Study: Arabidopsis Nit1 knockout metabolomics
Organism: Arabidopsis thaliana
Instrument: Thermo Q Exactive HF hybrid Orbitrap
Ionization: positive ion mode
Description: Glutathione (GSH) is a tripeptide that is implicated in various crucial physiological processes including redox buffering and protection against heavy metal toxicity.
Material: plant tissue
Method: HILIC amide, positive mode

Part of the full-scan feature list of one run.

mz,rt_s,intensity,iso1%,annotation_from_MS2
74.097,461,5.9e6,-,
293.064,461,1.3e7,9,
146.064,462,4.1e7,7,C6H12NOS+
261.116,462,2.3e7,10,
217.090,462,2.0e7,8,
249.037,462,5.7e6,8,
88.076,463,6.6e6,5,
134.081,464,9.5e6,5,C5H12NO3+
310.078,466,4.9e7,13,
100.076,467,7.3e6,-,
127.050,467,6.2e6,6,
122.081,468,5.3e6,5,
124.039,469,1.7e7,6,
134.081,469,6.6e6,6,C5H12NO3+
270.098,470,1.0e8,13,C12H16NO6+
256.082,471,2.0e7,12,
88.076,471,6.2e6,-,
90.055,476,6.4e6,-,
88.076,477,5.3e6,-,
135.096,477,2.2e8,4,
90.055,478,2.4e8,3,
93.074,478,3.1e7,3,
132.066,478,4.9e7,5,
217.130,478,2.3e7,8,
93.074,479,2.5e7,4,
233.063,480,1.3e7,8,
88.076,481,5.7e6,-,
161.092,482,1.8e7,7,
307.100,483,4.0e7,11,
323.074,483,1.5e7,10,
413.055,483,9.0e6,14,
263.074,484,2.7e7,8,
279.048,484,6.3e6,7,
88.076,484,5.8e6,-,
129.066,487,2.9e7,5,C5H9N2O2+
74.060,487,1.5e7,6,
175.108,488,3.8e7,8,
120.066,488,3.3e8,0,C4H10NO3+
206.103,488,1.1e8,8,C8H16NO5+
102.055,488,5.1e7,4,
121.069,488,1.5e7,1,
233.064,488,1.2e7,8,
210.076,488,9.1e6,9,
205.119,489,7.7e6,8,C8H17N2O4+
88.076,492,5.6e6,-,
134.081,492,6.8e6,4,
158.027,494,5.6e6,7,
100.076,494,7.6e6,-,
256.082,495,1.9e8,12,
124.039,495,4.5e7,7,
142.098,496,1.2e7,6,Histidinol; C6H11N3O [M+H]+
76.039,496,1.1e7,3,
175.108,497,1.2e7,7,
88.076,497,5.3e6,-,
418.156,498,1.0e7,15,C14H28NO13+
305.135,498,3.8e7,14,C12H21N2O7+
325.113,499,2.3e7,13,
127.039,499,2.2e7,6,
145.050,499,1.9e7,7,
85.029,499,1.8e7,4,
97.029,499,1.7e7,5,
343.124,499,8.6e6,13,
163.060,499,8.1e6,9,
289.092,499,6.8e6,14,C12H17O8+
342.140,499,6.4e6,12,C12H24NO10+
198.098,499,5.4e6,8,
360.151,499,2.0e8,13,
180.087,499,1.0e7,6,
147.077,500,1.9e7,-,
162.076,500,1.7e7,6,
365.106,501,4.7e7,13,
381.080,501,1.4e7,14,
568.188,501,6.4e6,25,C22H34NO16+
194.085,501,6.0e7,7,
226.071,501,7.3e6,10,C10H12NO5+
256.129,503,1.4e7,12,C11H18N3O4+
337.111,503,3.8e7,11,
353.085,503,1.1e7,12,
332.156,503,7.9e6,13,C11H26NO10+
88.076,503,5.6e6,-,
191.103,504,4.6e7,8,
166.053,505,6.5e6,5,Methionine sulfoxide; C5H11NO3S [M+H]+
205.119,506,9.4e6,7,C8H17N2O4+
145.145,506,1.1e8,6,C6H17N4+
131.053,507,1.8e7,3,
247.058,507,1.6e7,7,
104.107,508,1.0e7,6,C5H14NO+
393.127,508,6.2e6,13,
258.110,508,1.2e9,9,
147.076,508,9.6e8,0,
130.050,508,4.1e8,5,
148.080,508,5.4e7,12,
84.045,508,4.4e7,5,
64.526,508,1.2e7,-,
101.071,508,9.8e6,-,
64.527,508,8.8e6,-,
515.214,509,2.2e7,16,C16H41N2O12P2+
152.108,509,1.8e7,6,
135.081,509,6.0e6,-,
280.092,510,6.9e6,5,C8H20NO6P [M+Na]+
169.059,510,5.7e6,-,C5H10N2O3 [M+Na]+
147.077,512,3.7e8,-,
84.045,512,1.7e7,-,
177.062,512,1.1e7,4,C4H8N4O4 [M+H]+
100.076,512,7.6e6,-,
106.050,513,1.0e8,3,C3H7NO3 [M+H]+
199.044,513,1.1e7,4,
88.039,513,5.9e6,3,
146.064,514,1.9e7,-,C6H12NOS+
147.077,515,1.4e8,-,
293.085,515,7.1e6,10,
155.043,516,3.0e7,4,
134.064,516,1.8e7,1,
171.017,516,1.0e7,-,
133.061,516,3.9e8,4,
87.055,516,2.1e7,4,
116.034,516,1.7e7,4,C4H6NO3+
155.043,518,2.9e7,-,
100.076,519,7.2e6,-,
147.077,519,6.6e7,1,
146.064,519,2.2e7,-,C6H12NOS+
151.079,519,1.4e7,9,
385.129,519,1.3e7,14,S-adenosylhomocysteine; C14H20N6O5S [M+H]+
130.050,520,1.7e8,6,
84.045,520,5.6e7,5,
102.055,520,3.5e7,5,
148.060,520,1.0e9,6,
286.092,520,2.4e7,11,C12H16NO7+
170.043,520,6.4e6,-,
176.103,522,4.2e8,7,
159.077,523,1.4e8,7,C6H11N2O3+
198.085,523,2.7e7,6,
214.059,523,1.6e7,6,
351.199,523,1.3e7,14,C12H27N6O6+
133.061,523,1.0e7,-,
113.071,523,1.0e7,5,C5H9N2O+
188.176,525,6.5e7,9,C9H21N3O [M+H]+
175.119,525,6.8e6,7,Arginine; C6H14N4O2 [M+H]+
216.063,525,1.2e7,6,
170.093,526,8.3e6,8,
217.155,526,6.1e6,11,C10H21N2O3+
88.076,526,5.7e6,-,
309.130,526,5.6e6,12,C11H21N2O8+
203.151,527,1.3e7,8,C8H19N4O2+
188.176,529,1.1e8,9,N8-Acetylspermidine; C9H21N3O [M+H]+
324.247,529,2.4e7,10,
131.129,529,1.5e9,0,C5H15N4+
114.103,529,1.0e8,6,
132.132,529,8.0e7,2,
132.126,529,2.1e7,5,
72.081,529,9.4e6,4,
72.081,531,7.6e6,-,
203.151,532,1.0e7,8,C8H19N4O2+
88.076,533,5.4e6,-,
161.140,535,7.9e6,6,C6H17N4O+
174.160,537,2.9e7,8,C8H20N3O+
100.076,537,7.7e6,-,
219.098,538,8.5e6,9,
308.092,539,1.5e8,11,
330.074,539,8.3e6,11,
251.070,540,5.6e6,7,gamma-Glutamylcysteine; C8H14N2O5S [M+H]+
147.077,542,6.8e6,-,
244.093,543,4.7e7,10,
179.129,543,2.1e7,17,
357.250,543,1.1e7,19,
185.129,544,7.9e6,20,
321.130,544,7.5e6,14,C12H21N2O8+
88.076,546,5.4e6,-,
175.144,546,7.0e7,8,C8H19N2O2+
189.135,546,3.2e7,7,C7H17N4O2+
137.064,548,1.4e7,5,
175.119,548,1.2e7,7,C6H15N4O2+
88.039,548,1.1e7,3,
147.077,548,1.0e7,6,
130.050,548,7.6e6,6,
252.108,548,5.5e6,8,C9H18NO7+
134.045,548,1.2e8,0,C4H7NO4 [M+H]+
116.034,548,7.9e6,4,C4H6NO3+
189.160,549,5.9e8,10,C9H21N2O2+
88.039,549,9.6e6,4,
130.086,549,6.3e6,5,C6H12NO2+
246.182,550,3.7e7,11,C11H24N3O3+
439.143,551,1.4e7,18,
72.081,551,3.7e7,4,
89.107,551,3.1e7,4,
505.261,551,7.1e6,22,
100.076,553,7.5e6,-,
261.145,553,6.4e6,10,C11H21N2O5+
161.129,554,1.4e7,6,N-Methyllysine; C7H16N2O2 [M+H]+
184.074,555,1.9e8,5,C5H15NO4P+
367.140,555,2.4e7,12,C10H29N2O8P2+
164.074,555,6.6e6,-,
156.077,557,8.3e7,6,C6H9N3O2 [M+H]+
347.141,558,5.8e6,12,
164.074,558,2.4e8,6,
102.055,558,8.1e7,0,C4H8NO2+
360.151,561,2.8e7,13,
170.093,561,2.1e7,7,C7H12N3O2+
365.106,561,9.1e6,12,
234.182,564,1.3e7,11,C10H24N3O3+
